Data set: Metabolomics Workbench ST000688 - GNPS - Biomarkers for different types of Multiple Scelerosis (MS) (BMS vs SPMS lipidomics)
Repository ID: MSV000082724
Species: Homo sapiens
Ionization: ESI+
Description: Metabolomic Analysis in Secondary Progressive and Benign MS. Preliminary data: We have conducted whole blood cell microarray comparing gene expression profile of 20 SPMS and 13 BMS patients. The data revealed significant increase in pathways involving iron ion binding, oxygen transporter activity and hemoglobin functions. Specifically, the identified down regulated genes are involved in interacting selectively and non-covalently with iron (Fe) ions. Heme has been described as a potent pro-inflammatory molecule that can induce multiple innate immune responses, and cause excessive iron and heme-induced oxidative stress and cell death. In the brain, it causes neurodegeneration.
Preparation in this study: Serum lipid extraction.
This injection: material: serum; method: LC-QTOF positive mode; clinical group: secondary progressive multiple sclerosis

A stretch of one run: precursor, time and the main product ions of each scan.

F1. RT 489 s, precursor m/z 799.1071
184.072:56.9, 264.267:17.7, 265.270:7.0, 601.610:9.5, 618.616:10.4, 619.619:38.8, 637.629:8.7, 780.666:20.8, 781.672:100.0, 799.097:6.9

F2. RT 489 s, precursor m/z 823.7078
146.981:1.7, 640.600:52.7, 764.594:100.0, 821.011:3.2

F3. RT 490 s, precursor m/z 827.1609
184.073:100.0, 185.075:2.1, 640.602:19.4, 764.595:18.8, 768.602:4.3, 797.624:3.6, 809.686:3.0, 823.668:10.2, 825.027:3.4, 827.159:41.1

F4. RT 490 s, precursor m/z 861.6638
640.600:3.0, 678.615:5.6, 764.590:5.4, 802.545:3.6, 802.609:10.7, 823.665:7.2, 824.667:3.3, 831.647:8.3, 832.152:8.1, 861.670:100.0

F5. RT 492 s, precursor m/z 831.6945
184.072:20.8, 185.076:1.2, 651.642:3.5, 669.658:6.7, 772.494:2.4, 772.571:1.2, 788.559:1.1, 813.685:1.2, 820.664:4.1, 831.694:100.0

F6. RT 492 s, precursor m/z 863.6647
184.072:25.0, 598.473:9.3, 680.624:36.0, 765.588:10.5, 804.544:13.7, 804.571:16.0, 804.628:100.0, 823.661:37.0, 824.671:26.7, 825.672:13.1

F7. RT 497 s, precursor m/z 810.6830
184.072:71.5, 264.267:7.4, 626.581:5.9, 627.529:17.9, 627.586:46.8, 630.617:13.5, 669.613:11.8, 750.574:8.3, 751.523:30.5, 751.577:100.0

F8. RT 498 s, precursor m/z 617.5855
250.252:26.8, 251.255:15.1, 262.252:100.0, 263.255:78.8, 264.267:9.6, 265.271:10.2, 280.262:15.4, 281.266:7.6, 587.593:13.8, 599.595:38.3

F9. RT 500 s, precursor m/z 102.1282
57.071:1.1, 58.067:13.4, 59.899:0.9, 60.047:50.1, 60.084:39.3, 61.079:0.6, 72.082:2.9, 74.098:8.4, 102.129:100.0

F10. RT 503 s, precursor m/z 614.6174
264.268:62.1, 267.272:1.3, 285.278:1.5, 313.273:37.5, 327.289:13.8, 341.305:35.3, 577.660:1.5, 579.534:100.0, 597.548:5.8, 614.624:59.5

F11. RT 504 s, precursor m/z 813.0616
184.073:100.0, 264.267:23.4, 265.271:6.9, 614.625:6.1, 615.624:7.3, 632.635:21.0, 633.637:24.5, 651.647:4.0, 794.685:39.3, 795.691:65.8

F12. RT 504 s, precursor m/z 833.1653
184.072:5.2, 632.627:4.2, 638.640:6.4, 650.516:4.0, 650.582:9.3, 762.631:8.6, 774.514:7.3, 774.576:10.5, 790.578:7.4, 833.172:100.0

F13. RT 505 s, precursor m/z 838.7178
654.615:11.2, 655.619:50.9, 778.608:13.3, 779.612:100.0, 835.992:3.2

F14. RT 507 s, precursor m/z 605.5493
236.236:2.4, 252.268:9.9, 253.272:7.1, 264.268:100.0, 265.272:85.8, 282.279:13.9, 283.282:11.6, 341.360:2.6, 575.594:8.4, 587.595:28.0

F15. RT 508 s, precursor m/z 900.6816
86.097:0.8, 198.089:0.6, 695.634:1.4, 717.613:4.0, 829.711:1.3, 841.608:20.1, 900.680:100.0

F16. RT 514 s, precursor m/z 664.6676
278.282:23.1, 495.266:26.8, 496.268:33.7, 552.327:23.7, 608.392:31.3, 629.540:21.1, 646.614:23.9, 646.640:55.0, 647.543:36.8, 664.666:100.0

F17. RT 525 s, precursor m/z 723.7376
88.112:33.9, 551.325:12.2, 607.393:12.8, 618.616:40.1, 663.449:31.1, 663.548:17.8, 664.466:13.3, 706.501:100.0, 706.530:12.2, 723.734:30.5

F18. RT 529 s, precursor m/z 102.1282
57.072:2.0, 58.067:18.1, 60.047:60.2, 60.084:42.6, 72.082:2.2, 74.098:9.7, 84.085:0.8, 102.129:100.0

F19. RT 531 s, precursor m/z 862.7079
184.072:2.0, 361.276:1.9, 387.288:1.7, 565.475:1.5, 743.617:2.9, 745.480:2.0, 780.546:1.9, 803.576:1.5, 804.555:5.5, 862.708:100.0

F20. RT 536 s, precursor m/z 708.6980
59.062:20.7, 409.330:3.9, 411.346:4.4, 435.348:6.6, 437.367:1.8, 549.486:2.6, 575.503:8.1, 603.536:2.1, 632.632:5.2, 708.698:100.0

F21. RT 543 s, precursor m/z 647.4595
264.267:6.8, 265.271:4.1, 278.283:33.3, 279.287:26.9, 296.295:5.0, 297.297:4.6, 441.292:3.7, 617.642:3.4, 629.641:11.9, 647.458:100.0

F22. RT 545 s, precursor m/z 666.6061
264.268:3.2, 265.271:4.4, 266.275:1.5, 279.287:1.4, 309.277:1.0, 311.293:1.5, 369.349:1.1, 630.641:3.7, 648.657:26.6, 666.605:100.0

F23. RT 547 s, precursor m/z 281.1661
57.074:2.5, 98.976:2.3, 121.027:5.1, 122.032:3.4, 123.033:3.8, 149.022:63.4, 150.026:94.6, 151.027:100.0, 206.089:5.4, 207.091:15.6

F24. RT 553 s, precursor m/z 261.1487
67.056:8.1, 71.951:6.3, 98.975:100.0, 99.980:17.3, 140.000:42.8, 141.006:17.6, 159.033:40.0, 160.038:25.0, 177.162:9.9, 243.211:11.6

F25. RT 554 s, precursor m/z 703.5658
184.072:17.9, 247.130:1.6, 319.225:1.3, 335.219:2.2, 603.476:1.3, 614.465:2.0, 615.474:6.8, 685.551:5.7, 685.644:1.4, 703.568:100.0

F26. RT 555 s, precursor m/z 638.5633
85.101:8.5, 268.300:35.7, 269.303:31.7, 281.282:10.6, 283.264:8.4, 311.294:11.4, 369.394:22.0, 370.394:9.1, 603.558:11.6, 620.659:100.0

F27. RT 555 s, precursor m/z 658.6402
360.352:18.1, 640.628:100.0, 658.646:54.9

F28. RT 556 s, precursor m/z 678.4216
264.268:6.2, 292.300:16.7, 361.355:7.0, 362.359:6.9, 363.360:3.6, 641.633:5.2, 642.647:12.4, 643.639:100.0, 660.667:55.9, 664.649:10.7

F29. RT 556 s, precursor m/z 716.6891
59.062:29.5, 59.073:6.3, 105.002:4.2, 123.119:3.1, 184.073:13.1, 311.298:2.4, 558.533:4.3, 601.521:6.8, 699.598:36.6, 716.699:100.0

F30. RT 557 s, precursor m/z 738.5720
80.948:4.3, 440.380:2.4, 441.378:2.9, 463.375:1.3, 465.388:1.7, 576.506:1.4, 577.508:3.8, 680.621:40.8, 703.584:1.5, 738.580:100.0

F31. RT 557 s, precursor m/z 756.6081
184.072:1.9, 337.241:14.9, 355.252:7.5, 373.262:0.7, 397.292:1.8, 416.303:1.2, 633.552:0.9, 696.586:32.6, 714.596:0.9, 756.607:100.0

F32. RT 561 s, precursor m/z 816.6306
184.072:100.0, 185.076:11.8, 337.246:3.2, 521.456:3.0, 522.457:5.0, 696.585:6.2, 756.538:3.1, 756.606:19.5, 757.520:7.2, 798.700:3.5

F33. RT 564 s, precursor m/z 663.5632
277.215:1.0, 295.225:8.4, 369.352:4.7, 439.203:4.2, 495.266:12.8, 526.895:1.1, 551.328:11.8, 607.391:13.8, 645.674:1.7, 663.569:100.0

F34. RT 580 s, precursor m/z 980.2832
221.082:4.6, 281.050:8.5, 341.022:5.0, 355.070:5.9, 429.090:18.7, 503.108:7.9, 895.738:3.8, 920.597:7.0, 921.698:38.2, 980.280:100.0

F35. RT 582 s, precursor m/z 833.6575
184.072:4.6, 551.434:1.1, 649.519:1.4, 650.522:3.7, 650.580:2.4, 773.418:2.1, 774.502:2.1, 774.576:3.8, 816.768:2.7, 833.661:100.0

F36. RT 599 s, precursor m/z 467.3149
121.098:3.8, 135.114:3.5, 161.132:3.9, 195.101:3.8, 197.079:34.9, 231.098:3.5, 237.111:9.6, 257.231:4.9, 435.292:6.4, 467.314:100.0

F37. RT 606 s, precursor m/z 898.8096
576.507:28.8, 577.510:26.9, 598.491:42.6, 599.498:71.0, 600.507:58.1, 601.513:90.6, 602.522:57.1, 603.526:63.0, 625.511:18.0, 881.752:100.0

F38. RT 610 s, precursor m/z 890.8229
88.112:2.3, 264.268:10.8, 575.502:2.5, 577.519:11.5, 579.534:21.8, 586.592:11.4, 603.533:2.9, 612.607:2.0, 873.752:4.2, 890.830:100.0

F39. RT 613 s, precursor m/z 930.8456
88.113:4.9, 599.501:5.5, 623.497:6.5, 645.481:5.3, 647.498:5.5, 649.511:7.0, 650.636:7.0, 671.503:5.0, 912.872:10.2, 927.740:100.0

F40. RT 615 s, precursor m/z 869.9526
264.266:16.2, 575.501:19.8, 577.513:7.5, 587.498:11.2, 589.606:11.8, 597.489:11.3, 599.503:22.8, 853.731:10.9, 866.728:100.0, 866.965:8.9

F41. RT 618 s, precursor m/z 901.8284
597.864:77.4, 600.505:35.0, 601.511:69.7, 602.518:82.6, 603.527:60.3, 604.533:69.5, 605.541:31.5, 613.892:38.3, 628.531:31.5, 884.771:100.0

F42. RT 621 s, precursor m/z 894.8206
88.113:14.1, 264.268:100.0, 265.270:23.5, 577.517:77.3, 578.517:14.1, 610.589:13.9, 612.607:97.0, 614.619:23.0, 616.628:16.6, 865.728:14.2

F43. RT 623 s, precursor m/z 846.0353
265.268:24.7, 547.475:66.5, 549.489:100.0, 551.501:23.9, 573.487:56.3, 575.500:54.3, 588.593:25.6, 589.599:29.6, 758.571:44.7, 829.732:31.2

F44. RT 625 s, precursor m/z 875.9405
263.236:8.0, 575.501:61.1, 576.504:90.7, 577.516:59.5, 578.520:83.0, 601.517:64.2, 602.520:100.0, 603.533:9.6, 604.534:17.3, 858.761:36.1

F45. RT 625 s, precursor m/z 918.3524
264.269:1.0, 601.519:1.8, 603.534:1.6, 611.891:2.9, 612.886:23.8, 613.891:100.0, 614.898:26.4, 615.896:1.5, 915.379:2.1, 918.352:66.3

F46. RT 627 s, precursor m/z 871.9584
574.497:19.0, 575.500:51.0, 577.515:23.6, 589.518:64.5, 591.532:34.3, 599.503:34.2, 601.518:100.0, 603.530:25.4, 853.763:48.3, 854.723:17.8

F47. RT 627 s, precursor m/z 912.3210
591.534:64.9, 607.852:25.2, 608.860:26.0, 609.866:25.3, 613.518:18.7, 625.517:20.8, 894.863:57.4, 895.774:18.6, 905.755:40.6, 912.316:100.0

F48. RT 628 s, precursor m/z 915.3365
609.865:3.8, 610.872:39.9, 611.879:41.6, 612.884:27.8, 613.890:10.5, 614.895:1.6, 633.636:1.1, 897.876:1.9, 912.381:0.8, 915.333:100.0

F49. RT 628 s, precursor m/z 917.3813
610.872:1.0, 611.879:9.4, 612.886:100.0, 613.892:59.1, 614.895:5.5

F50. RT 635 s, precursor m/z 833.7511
239.236:0.9, 265.253:2.2, 313.276:1.7, 503.479:1.0, 549.487:1.5, 551.503:31.2, 577.519:43.7, 579.532:2.0, 815.740:1.5, 833.759:100.0

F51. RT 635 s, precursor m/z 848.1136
313.283:6.9, 549.487:54.2, 550.494:8.0, 551.502:33.4, 573.476:5.8, 575.504:100.0, 575.535:8.2, 576.497:7.0, 577.515:32.9, 577.535:7.4

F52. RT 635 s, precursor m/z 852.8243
550.489:3.6, 551.501:18.4, 552.506:50.8, 553.509:48.6, 577.518:21.7, 578.522:81.4, 579.525:100.0, 580.536:2.0, 581.539:2.6, 607.558:2.0

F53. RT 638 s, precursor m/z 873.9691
575.501:100.0, 576.506:45.2, 577.519:87.5, 591.534:39.7, 599.504:18.6, 600.508:33.6, 601.518:90.1, 602.516:18.3, 603.531:36.7, 870.763:24.2

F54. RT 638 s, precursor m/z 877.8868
575.502:13.2, 576.506:25.9, 577.517:70.8, 578.520:100.0, 579.531:12.2, 580.536:21.3, 603.533:53.0, 604.536:84.1, 606.551:4.3, 860.776:7.9

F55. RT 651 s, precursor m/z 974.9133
88.113:18.4, 579.537:2.0, 603.530:4.4, 675.548:3.0, 871.769:2.9, 872.773:20.1, 873.779:87.8, 948.811:4.3, 957.855:2.1, 974.906:100.0

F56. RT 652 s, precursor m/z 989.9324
102.128:13.3, 141.114:7.7, 579.528:8.0, 706.585:9.8, 719.522:11.9, 871.786:49.2, 872.770:8.2, 972.836:6.9, 974.806:6.9, 989.928:100.0

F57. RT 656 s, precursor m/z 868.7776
579.535:25.1, 580.539:67.2, 581.542:100.0

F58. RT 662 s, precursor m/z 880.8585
267.267:1.0, 551.502:6.8, 579.533:100.0, 593.549:5.9, 607.565:60.6, 635.595:1.0

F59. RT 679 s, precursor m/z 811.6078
184.073:20.4, 185.076:1.2, 369.353:4.9, 537.493:1.7, 538.489:3.2, 628.539:1.0, 751.587:5.4, 752.527:1.7, 752.580:1.2, 811.603:100.0

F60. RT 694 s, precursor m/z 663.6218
383.138:3.7, 439.200:9.4, 495.266:23.1, 525.891:1.6, 526.892:3.1, 543.917:2.2, 551.328:27.2, 607.389:23.3, 661.519:1.2, 663.627:100.0

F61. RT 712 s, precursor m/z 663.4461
383.143:2.3, 439.203:10.2, 495.265:33.8, 525.893:3.4, 526.895:4.6, 542.921:3.0, 543.924:2.9, 551.328:28.4, 607.390:32.4, 663.454:100.0

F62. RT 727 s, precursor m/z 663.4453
383.141:2.3, 439.203:8.6, 495.265:29.1, 525.897:2.6, 526.897:3.5, 543.920:2.9, 551.328:28.9, 603.979:1.2, 607.391:31.4, 663.453:100.0

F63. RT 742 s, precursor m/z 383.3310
59.062:1.1, 81.071:1.3, 104.992:1.4, 301.140:100.0, 301.211:3.5, 302.142:2.2, 341.235:1.2, 365.320:1.4, 383.329:80.1
